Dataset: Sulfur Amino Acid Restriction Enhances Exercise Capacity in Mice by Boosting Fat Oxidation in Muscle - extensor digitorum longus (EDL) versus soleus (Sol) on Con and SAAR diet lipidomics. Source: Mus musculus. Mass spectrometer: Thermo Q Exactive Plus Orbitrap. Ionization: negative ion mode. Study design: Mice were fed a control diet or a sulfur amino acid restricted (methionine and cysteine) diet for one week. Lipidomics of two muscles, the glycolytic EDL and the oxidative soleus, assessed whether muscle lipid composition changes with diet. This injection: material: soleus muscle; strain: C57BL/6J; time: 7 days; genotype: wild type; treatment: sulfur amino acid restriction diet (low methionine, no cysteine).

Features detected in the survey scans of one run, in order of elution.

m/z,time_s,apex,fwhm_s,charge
353.216,490,2.3e5,26,-
735.431,490,1.5e5,10,-
537.358,490,1.4e5,11,-
468.089,490,1.3e5,6,-
710.389,490,1.3e5,8,-
323.259,491,3.5e5,38,-
739.384,491,3.0e5,8,1
509.385,491,3.0e5,47,-
766.403,491,1.8e5,13,-
352.229,491,1.5e5,6,-
993.538,491,1.3e5,18,-
508.260,493,1.0e6,8,1
440.374,493,6.6e5,10,1
377.270,493,3.4e5,17,-
363.253,493,3.2e5,24,-
539.395,493,3.1e5,47,-
519.348,493,3.0e5,10,-
946.715,493,2.7e5,6,-
397.200,493,2.6e5,11,-
628.362,493,2.4e5,17,-
594.342,493,2.4e5,10,1
726.421,493,1.8e5,4,-
322.213,493,1.3e5,11,-
424.343,494,1.2e6,10,1
566.367,494,7.1e5,10,1
439.343,494,5.2e5,36,-
380.354,494,3.9e5,10,1
358.239,494,2.3e5,8,-
909.714,494,2.0e5,6,-
734.425,494,1.5e5,11,-
552.273,496,9.9e5,8,1
236.988,496,7.9e5,10,-
489.278,496,6.5e5,11,1
721.373,496,5.1e5,10,1
638.368,496,5.1e5,13,1
238.985,496,4.8e5,10,-
355.228,496,3.7e5,22,-
748.392,496,3.3e5,10,1
682.506,496,2.8e5,7,-
393.301,496,2.7e5,47,-
